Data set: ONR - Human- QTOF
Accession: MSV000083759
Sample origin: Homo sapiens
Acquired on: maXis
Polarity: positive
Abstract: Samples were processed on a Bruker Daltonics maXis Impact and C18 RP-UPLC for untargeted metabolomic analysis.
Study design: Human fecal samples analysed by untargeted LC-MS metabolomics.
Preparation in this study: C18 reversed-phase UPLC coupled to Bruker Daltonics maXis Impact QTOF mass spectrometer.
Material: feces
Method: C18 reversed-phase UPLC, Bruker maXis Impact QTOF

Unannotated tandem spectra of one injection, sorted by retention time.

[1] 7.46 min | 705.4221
# strong (above 40% of base peak)
705.420
# weak (below 10%)
85.103 / 102.068 / 122.070 / 133.084 / 155.099 / 165.087 / 177.112 / 210.117 / 227.129 / 247.204 / 248.212 / 291.234 / 639.375 / 641.365 / 644.008 / 662.359 / 662.866 / 702.412 / 702.914 / 703.410

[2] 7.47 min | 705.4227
# strong (above 40% of base peak)
705.422
# weak (below 10%)
89.062 / 102.066 / 121.065 / 124.080 / 133.085 / 165.092 / 177.110 / 247.208 / 291.233 / 315.183 / 369.196 / 407.202 / 639.390 / 639.883 / 644.004 / 662.375 / 669.374 / 702.418 / 702.750 / 702.913 / 703.408

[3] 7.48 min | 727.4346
# strong (above 40% of base peak)
727.435
# weak (below 10%)
89.059 / 121.064 / 133.086 / 165.089 / 177.113 / 247.214 / 437.216 / 661.897 / 684.377 / 724.428 / 725.407 / 725.459

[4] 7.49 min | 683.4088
# strong (above 40% of base peak)
683.408
# weak (below 10%)
89.060 / 121.063 / 133.084 / 144.078 / 177.107 / 213.117 / 291.233 / 559.281 / 617.366 / 680.402 / 681.407 / 681.890

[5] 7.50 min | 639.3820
# strong (above 40% of base peak)
639.383
# weak (below 10%)
124.081 / 133.085 / 177.111 / 179.104 / 227.199 / 247.202 / 581.349 / 636.369 / 636.867 / 637.363

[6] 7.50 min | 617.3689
# strong (above 40% of base peak)
540.007 / 617.368
# medium (10-40%)
331.953 / 393.970 / 413.977 / 415.972 / 455.987 / 475.995 / 477.989 / 558.016
# weak (below 10%)
125.992 / 287.947 / 289.944 / 290.931 / 291.941 / 311.946 / 329.957 / 351.962 / 353.954 / 373.962 / 395.965 / 457.985

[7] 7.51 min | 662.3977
# strong (above 40% of base peak)
662.396
# medium (10-40%)
659.382
# weak (below 10%)
89.060 / 121.064 / 125.096 / 227.131 / 262.923 / 313.272 / 595.856 / 622.023 / 658.875 / 659.059 / 660.377

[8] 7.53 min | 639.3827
# strong (above 40% of base peak)
639.382
# medium (10-40%)
637.358
# weak (below 10%)
89.061 / 102.065 / 185.095 / 195.101 / 289.127 / 449.244 / 637.288

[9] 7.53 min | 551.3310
# strong (above 40% of base peak)
551.327
# medium (10-40%)
393.226 / 549.334
# weak (below 10%)
97.105 / 125.097 / 155.103 / 165.089 / 211.097 / 227.127 / 343.247 / 365.229 / 409.217 / 548.323

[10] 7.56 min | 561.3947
# strong (above 40% of base peak)
227.127 / 371.243 / 561.397
# medium (10-40%)
97.100 / 125.097 / 127.111 / 171.103 / 189.111 / 228.132 / 397.221 / 415.233
# weak (below 10%)
153.091 / 172.104 / 201.148 / 245.138 / 353.231 / 372.246 / 529.824 / 541.342 / 542.338 / 558.810 / 559.340

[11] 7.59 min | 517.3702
# strong (above 40% of base peak)
517.370
# medium (10-40%)
171.103
# weak (below 10%)
227.130 / 515.295 / 515.348

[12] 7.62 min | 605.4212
# strong (above 40% of base peak)
605.425
# weak (below 10%)
140.066 / 165.093 / 194.934 / 200.949 / 262.924 / 385.176 / 603.349 / 603.396

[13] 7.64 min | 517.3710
# strong (above 40% of base peak)
517.370
# medium (10-40%)
227.127
# weak (below 10%)
189.107 / 515.261 / 515.302 / 515.357

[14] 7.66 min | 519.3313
# strong (above 40% of base peak)
517.371 / 519.332
# weak (below 10%)
227.127 / 245.134 / 516.328 / 517.312

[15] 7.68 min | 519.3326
# strong (above 40% of base peak)
517.371 / 519.333
# weak (below 10%)
95.086 / 320.148

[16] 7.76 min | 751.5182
# strong (above 40% of base peak)
751.518
# weak (below 10%)
171.100 / 184.071 / 209.122 / 345.244 / 346.239 / 749.443

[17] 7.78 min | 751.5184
# strong (above 40% of base peak)
751.518
# weak (below 10%)
181.126 / 283.015 / 749.396 / 749.451

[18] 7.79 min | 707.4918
# strong (above 40% of base peak)
707.493
# weak (below 10%)
184.070 / 705.391 / 705.421

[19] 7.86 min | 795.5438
# strong (above 40% of base peak)
795.540
# medium (10-40%)
184.072
# weak (below 10%)
161.097 / 793.457 / 793.490

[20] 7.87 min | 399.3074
# strong (above 40% of base peak)
399.309
# medium (10-40%)
311.295
# weak (below 10%)
123.118 / 283.276 / 310.309 / 312.303 / 343.221 / 379.311

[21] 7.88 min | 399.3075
# strong (above 40% of base peak)
399.309
# medium (10-40%)
311.298
# weak (below 10%)
310.312 / 343.224

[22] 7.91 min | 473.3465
# strong (above 40% of base peak)
473.342
# weak (below 10%)
200.949

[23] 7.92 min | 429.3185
# strong (above 40% of base peak)
429.319
# medium (10-40%)
311.298
# weak (below 10%)
80.948 / 90.975 / 343.216

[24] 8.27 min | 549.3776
# strong (above 40% of base peak)
509.279 / 547.359 / 549.376
# medium (10-40%)
319.112 / 510.274 / 546.354
# weak (below 10%)
140.071 / 241.102 / 251.125 / 298.350 / 375.169 / 431.240 / 453.220 / 546.404

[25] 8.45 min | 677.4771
# strong (above 40% of base peak)
677.480
# medium (10-40%)
675.445
# weak (below 10%)
200.951 / 336.927

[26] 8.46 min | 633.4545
# strong (above 40% of base peak)
633.454
# medium (10-40%)
631.420
# weak (below 10%)
283.264 / 294.882

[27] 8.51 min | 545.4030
# strong (above 40% of base peak)
545.402
# weak (below 10%)
544.322

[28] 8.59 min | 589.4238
# strong (above 40% of base peak)
587.550 / 589.429
# medium (10-40%)
475.989
# weak (below 10%)
558.012 / 586.043 / 587.393

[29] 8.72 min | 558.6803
# strong (above 40% of base peak)
558.681
# weak (below 10%)
128.953 / 133.083 / 311.291

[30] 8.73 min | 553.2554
# strong (above 40% of base peak)
550.629 / 551.632 / 553.256
# weak (below 10%)
181.083 / 419.184 / 551.370

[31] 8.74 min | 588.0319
# strong (above 40% of base peak)
558.026 / 586.048 / 588.031
# medium (10-40%)
397.304

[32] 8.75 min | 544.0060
# strong (above 40% of base peak)
544.006
# weak (below 10%)
142.938 / 149.099 / 200.952 / 237.107

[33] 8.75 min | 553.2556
# strong (above 40% of base peak)
550.627 / 551.632 / 553.255
# weak (below 10%)
298.345 / 419.181 / 529.322 / 529.661 / 551.349 / 551.388

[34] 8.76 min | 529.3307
# strong (above 40% of base peak)
529.329
# medium (10-40%)
119.085
# weak (below 10%)
133.065 / 135.078 / 200.954 / 233.115 / 321.238 / 377.200

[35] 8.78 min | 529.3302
# strong (above 40% of base peak)
529.329
# medium (10-40%)
89.059 / 119.086 / 200.948 / 321.240
# weak (below 10%)
527.342

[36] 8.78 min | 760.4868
# strong (above 40% of base peak)
760.487
# medium (10-40%)
184.073
# weak (below 10%)
89.060 / 102.069 / 133.082 / 226.950 / 377.217

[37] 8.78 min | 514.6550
# strong (above 40% of base peak)
514.654
# medium (10-40%)
133.085
# weak (below 10%)
128.951

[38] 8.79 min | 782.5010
# strong (above 40% of base peak)
782.499
# medium (10-40%)
184.074
# weak (below 10%)
283.258 / 421.236 / 738.494 / 779.483 / 780.484 / 780.554

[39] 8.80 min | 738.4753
# strong (above 40% of base peak)
738.475
# weak (below 10%)
89.059 / 133.085 / 155.098 / 177.111 / 333.186 / 437.218 / 507.275 / 735.438 / 735.479 / 735.991 / 736.485 / 736.757

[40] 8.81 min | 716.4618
# strong (above 40% of base peak)
716.459
# weak (below 10%)
123.079 / 133.086 / 184.073 / 221.140 / 714.391

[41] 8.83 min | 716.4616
# strong (above 40% of base peak)
716.460
# weak (below 10%)
89.058 / 133.084 / 184.077 / 210.117 / 713.436

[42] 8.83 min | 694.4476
# strong (above 40% of base peak)
694.446
# weak (below 10%)
89.059 / 177.113 / 311.292 / 691.443 / 691.497 / 692.437

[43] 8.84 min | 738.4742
# strong (above 40% of base peak)
738.475
# weak (below 10%)
166.089 / 188.106 / 216.923 / 237.109 / 251.122 / 672.432 / 735.479 / 735.526 / 736.474 / 736.527

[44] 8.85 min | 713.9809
# strong (above 40% of base peak)
711.454 / 712.456

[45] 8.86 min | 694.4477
# strong (above 40% of base peak)
694.448
# weak (below 10%)
89.060 / 133.083 / 177.112 / 309.279 / 311.293 / 329.154 / 691.438 / 691.491 / 692.505

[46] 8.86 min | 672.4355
# strong (above 40% of base peak)
672.434
# weak (below 10%)
89.060 / 133.086 / 283.263 / 669.429

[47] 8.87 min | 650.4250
# strong (above 40% of base peak)
650.421
# weak (below 10%)
89.059 / 124.079 / 133.086 / 144.077 / 281.137 / 307.155 / 647.446 / 648.466

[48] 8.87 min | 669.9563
# strong (above 40% of base peak)
89.060 / 283.261 / 311.294 / 666.623 / 667.450
# medium (10-40%)
144.077 / 177.111 / 195.100 / 200.958 / 667.627 / 668.413

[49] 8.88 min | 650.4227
# strong (above 40% of base peak)
650.422
# weak (below 10%)
87.042 / 89.062 / 133.086 / 144.076 / 166.087 / 177.116 / 647.417 / 647.465 / 648.422 / 648.471

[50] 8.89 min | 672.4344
# strong (above 40% of base peak)
672.434
# weak (below 10%)
73.030 / 155.103 / 284.272 / 528.685 / 669.419

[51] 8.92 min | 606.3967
# strong (above 40% of base peak)
606.394
# weak (below 10%)
87.043 / 89.061 / 200.953 / 283.264 / 603.447 / 604.443

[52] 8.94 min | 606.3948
# strong (above 40% of base peak)
606.395
# weak (below 10%)
89.058 / 134.090 / 183.060 / 200.949 / 226.950 / 283.269 / 377.210 / 603.444 / 604.389 / 604.443

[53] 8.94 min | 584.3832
# strong (above 40% of base peak)
584.380
# weak (below 10%)
89.061 / 123.042 / 133.086 / 140.065 / 177.112 / 237.111 / 283.265 / 558.017 / 581.358 / 581.414

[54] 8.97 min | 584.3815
# strong (above 40% of base peak)
584.382
# weak (below 10%)
89.058 / 133.086 / 283.257 / 284.267 / 312.298 / 475.996 / 558.012 / 559.034 / 581.377

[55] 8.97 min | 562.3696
# strong (above 40% of base peak)
562.368
# medium (10-40%)
559.421
# weak (below 10%)
177.112 / 223.098 / 261.144 / 281.293 / 282.279 / 283.284 / 299.308 / 301.208 / 309.320 / 310.312 / 327.336 / 519.306 / 560.361 / 560.420 / 560.522

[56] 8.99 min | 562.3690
# strong (above 40% of base peak)
562.369
# medium (10-40%)
282.280 / 310.309 / 559.417
# weak (below 10%)
128.953 / 137.057 / 281.293 / 283.283 / 309.326 / 311.318 / 327.335 / 507.346 / 559.132 / 559.513 / 560.135 / 560.422

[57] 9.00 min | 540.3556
# strong (above 40% of base peak)
540.355
# weak (below 10%)
133.084 / 200.954 / 211.091 / 223.064 / 281.053 / 283.278 / 285.010 / 287.007 / 355.070 / 537.338 / 537.620 / 538.348 / 538.596

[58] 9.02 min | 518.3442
# strong (above 40% of base peak)
518.341
# medium (10-40%)
515.391
# weak (below 10%)
123.043 / 149.042 / 209.082 / 227.124 / 299.058 / 400.295 / 516.406

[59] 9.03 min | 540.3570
# strong (above 40% of base peak)
540.355
# weak (below 10%)
73.046 / 177.089 / 200.950 / 209.076 / 223.066 / 225.044 / 226.953 / 235.131 / 256.260 / 281.048 / 282.047 / 282.278 / 285.012 / 286.008 / 299.063 / 355.070 / 356.072 / 537.277 / 537.374

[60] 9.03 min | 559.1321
# strong (above 40% of base peak)
559.131
# weak (below 10%)
128.954 / 357.066 / 411.364 / 519.305 / 557.387

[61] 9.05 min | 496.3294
# strong (above 40% of base peak)
496.329
# medium (10-40%)
494.564
# weak (below 10%)
95.087 / 128.952

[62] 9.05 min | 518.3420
# strong (above 40% of base peak)
518.344
# weak (below 10%)
211.096 / 515.393 / 516.395

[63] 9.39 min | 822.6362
# strong (above 40% of base peak)
184.073
# medium (10-40%)
146.979 / 640.594 / 764.577 / 822.645
# weak (below 10%)
634.580 / 763.561 / 819.569 / 819.673 / 820.531
